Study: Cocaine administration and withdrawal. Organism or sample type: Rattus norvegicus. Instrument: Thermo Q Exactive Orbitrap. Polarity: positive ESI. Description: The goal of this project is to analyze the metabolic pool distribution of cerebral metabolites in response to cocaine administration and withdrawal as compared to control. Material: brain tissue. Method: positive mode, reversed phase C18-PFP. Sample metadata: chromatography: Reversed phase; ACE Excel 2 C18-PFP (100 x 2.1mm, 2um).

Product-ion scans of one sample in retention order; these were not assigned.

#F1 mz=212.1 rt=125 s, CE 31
150.1 79
169.1 39
193.3 140
194.0 999

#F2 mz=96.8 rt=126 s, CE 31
55.1 389
67.4 104
69.2 649
79.2 999

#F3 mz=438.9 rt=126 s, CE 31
135.1 35
152.1 270
196.1 30
223.1 999
224.2 111
355.9 34

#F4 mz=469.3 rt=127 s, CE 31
156.4 77
157.2 802
158.2 80
185.0 999
186.1 90
235.2 36
256.2 92
419.1 44
423.3 36
442.4 39
448.1 57
449.2 36
450.2 124
451.4 350
452.3 35
453.9 69
454.5 108
456.1 31

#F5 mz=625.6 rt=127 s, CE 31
256.1 81
391.2 66
419.1 123
486.0 52
503.3 370
504.1 343
532.2 88
540.5 147
541.3 54
563.3 89
564.0 999
571.8 138
572.5 107
579.6 96
601.6 75
604.8 73
607.6 268
613.3 67

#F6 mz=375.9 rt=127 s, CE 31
136.1 89
156.1 144
157.1 925
158.2 112
185.0 999
186.1 96
207.1 251
235.1 477
252.8 284
280.3 224
330.7 133
334.8 226
336.2 290
336.9 124
340.3 181
358.1 429
361.4 134
364.8 282

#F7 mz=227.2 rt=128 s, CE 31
100.1 60
209.2 999

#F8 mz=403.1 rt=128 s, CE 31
315.2 259
357.2 999
358.1 113
385.0 94
386.1 119

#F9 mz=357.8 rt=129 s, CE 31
196.2 999
239.8 206
267.0 138
268.0 188
269.1 905
270.2 141
286.9 139
298.2 352
306.5 134
311.1 253
312.1 172
314.9 292
326.1 301
339.2 396
340.1 429
341.2 274
348.0 241
349.2 222

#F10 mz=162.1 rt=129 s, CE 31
100.0 146
102.2 106
105.2 100
115.1 194
116.1 415
117.1 976
118.1 134
119.1 257
129.0 309
130.0 645
131.9 518
133.1 333
134.1 184
135.3 95
143.0 806
144.1 999
145.1 728
162.1 592

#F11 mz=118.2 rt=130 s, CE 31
72.1 999

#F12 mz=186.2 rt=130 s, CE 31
110.2 577
111.2 58
123.2 226
126.2 68
139.2 140
140.1 86
141.1 53
143.0 77
149.1 65
150.4 57
151.1 130
154.0 53
157.0 164
158.0 68
167.1 757
168.3 523
169.1 999
170.0 271

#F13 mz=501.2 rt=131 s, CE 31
354.2 32
355.2 104
370.2 33
371.3 133
372.1 999
426.2 100
441.1 56
483.2 76

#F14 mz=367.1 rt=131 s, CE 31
229.1 122
271.2 40
331.2 115
349.1 999

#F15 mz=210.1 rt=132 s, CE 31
191.2 266
192.2 999
193.1 412

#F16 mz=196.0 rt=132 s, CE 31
137.2 429
154.0 999
164.0 40
179.1 57

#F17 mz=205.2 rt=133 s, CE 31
188.1 999

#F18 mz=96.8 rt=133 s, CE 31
55.1 999

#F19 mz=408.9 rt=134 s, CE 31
188.1 244
205.2 999

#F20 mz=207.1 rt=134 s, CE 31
189.1 999
190.1 188

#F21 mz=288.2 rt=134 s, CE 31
85.1 597
109.1 31
126.4 97
127.0 369
144.4 98
145.1 375
186.5 66
229.0 999
230.1 94
243.0 140

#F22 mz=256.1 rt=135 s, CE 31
239.1 999

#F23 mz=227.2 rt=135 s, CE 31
100.1 59
209.2 999
210.2 52

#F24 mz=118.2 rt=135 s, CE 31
72.1 999

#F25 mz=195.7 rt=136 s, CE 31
70.1 63
89.1 73
133.1 90
137.1 113
151.0 99
153.1 40
154.1 164
163.3 189
164.0 999
167.1 36
168.1 33
177.1 157
178.0 133
179.2 55

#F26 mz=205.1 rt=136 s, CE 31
187.4 79
188.1 999

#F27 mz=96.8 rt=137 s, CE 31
55.2 329
67.1 105
68.1 42
69.2 868
79.1 999
97.2 90

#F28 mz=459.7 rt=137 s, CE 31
156.2 497
157.2 47
275.4 48
341.2 49
349.2 38
358.4 39
368.1 412
377.1 117
393.9 91
395.3 77
412.3 120
413.3 93
427.4 196
438.4 45
443.2 333
443.9 54
446.1 335
450.6 999

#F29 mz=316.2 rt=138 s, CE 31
102.1 999
123.1 217
128.2 61
184.2 57

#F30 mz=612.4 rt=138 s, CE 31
377.2 48
451.3 59
490.2 116
508.2 164
526.7 70
551.6 108
554.6 85
555.2 49
556.6 110
560.8 111
563.3 44
569.0 76
569.7 63
574.8 999
592.0 44
594.2 175
595.0 58
600.4 541

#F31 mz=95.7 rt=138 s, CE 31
63.1 54
67.1 999
68.1 76
86.4 153
95.3 196

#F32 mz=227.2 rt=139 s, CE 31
100.1 42
209.2 999

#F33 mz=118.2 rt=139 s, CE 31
72.1 999

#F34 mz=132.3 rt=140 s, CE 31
86.1 999

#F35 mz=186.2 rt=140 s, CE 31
71.1 65
110.1 483
111.1 56
117.1 58
123.2 202
125.1 63
126.1 61
139.1 113
140.1 110
143.0 74
149.2 78
151.1 169
157.1 152
167.1 705
168.2 407
169.0 999
170.0 301
171.1 78

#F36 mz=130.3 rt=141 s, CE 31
57.2 151
74.1 999
75.1 53
84.2 48
130.2 537

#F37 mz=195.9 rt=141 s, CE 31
151.0 31
153.1 56
154.2 50
163.9 999
177.1 56
178.1 53

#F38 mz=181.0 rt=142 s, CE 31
133.1 617
134.1 999
135.1 233
149.1 386
152.1 48
162.1 67
163.1 157
164.0 34

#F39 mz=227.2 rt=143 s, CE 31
100.2 61
209.2 999

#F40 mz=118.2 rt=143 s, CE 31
72.1 999

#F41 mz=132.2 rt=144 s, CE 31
86.2 999

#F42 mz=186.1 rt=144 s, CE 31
85.0 48
110.1 586
111.2 62
123.2 225
126.1 97
127.2 49
129.1 48
139.1 151
140.2 104
143.1 94
149.2 105
151.2 107
153.1 49
157.2 173
167.0 880
168.2 465
169.0 999
170.1 280

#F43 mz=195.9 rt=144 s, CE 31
151.1 32
154.0 33
164.0 999
167.2 31
177.1 64
178.1 64

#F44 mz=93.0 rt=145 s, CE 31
57.1 130
61.3 46
75.1 999
77.2 74

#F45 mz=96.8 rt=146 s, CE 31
55.2 444
67.2 92
69.0 906
79.0 999
97.1 79

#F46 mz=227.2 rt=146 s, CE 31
100.1 63
209.1 999
210.3 47

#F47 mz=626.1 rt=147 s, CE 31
267.1 44
284.1 31
306.2 54
325.1 39
363.2 84
462.3 35
480.2 642
481.3 135
542.0 49
557.3 31
575.3 999
576.3 262
577.3 34
616.8 173
617.5 142

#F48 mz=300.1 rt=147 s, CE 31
283.1 999

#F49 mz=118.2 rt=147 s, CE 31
72.1 999

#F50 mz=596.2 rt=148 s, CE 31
341.2 34
394.8 32
403.9 73
438.4 32
443.4 32
452.4 196
460.6 999
479.1 37
488.0 487
492.8 73
493.4 75
502.0 845
503.0 88
525.8 175
526.5 71
527.1 37
542.6 33
583.4 60

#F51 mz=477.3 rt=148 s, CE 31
169.2 96
215.1 133
331.0 66
341.4 191
349.9 53
380.9 142
386.0 73
394.7 364
395.5 141
402.8 54
403.9 190
434.4 50
438.2 135
443.4 82
452.4 265
460.6 999
462.0 132
467.9 151

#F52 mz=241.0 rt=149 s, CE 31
133.1 98
143.2 282
180.2 135
181.1 254
182.1 210
194.3 175
195.1 147
196.2 244
197.1 155
199.2 149
208.0 112
209.1 185
210.1 212
212.1 153
213.2 263
222.2 746
223.1 999
224.2 229

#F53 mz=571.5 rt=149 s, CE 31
394.1 32
402.9 135
429.9 30
438.4 439
439.4 47
443.3 64
443.9 93
452.4 874
453.3 72
460.6 999
525.9 161

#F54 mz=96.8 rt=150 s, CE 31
55.2 167
68.6 172
69.2 388
79.1 999
97.1 73

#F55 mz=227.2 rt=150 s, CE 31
100.2 64
209.2 999

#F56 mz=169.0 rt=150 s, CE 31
107.1 81
109.1 58
123.2 170
137.0 274
140.3 54
141.1 294
150.3 136
151.1 999
152.1 41

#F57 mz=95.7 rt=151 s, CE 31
63.2 95
67.1 999
68.3 129
87.0 46

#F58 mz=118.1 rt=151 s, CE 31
72.1 999

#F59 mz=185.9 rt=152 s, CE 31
85.1 61
110.1 468
111.1 55
123.2 143
126.2 73
139.1 141
140.1 72
141.1 59
143.1 59
149.2 74
151.1 84
153.0 69
154.0 54
157.3 138
167.1 999
168.2 359
169.0 656
170.0 282

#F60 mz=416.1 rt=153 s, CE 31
343.1 44
399.0 999
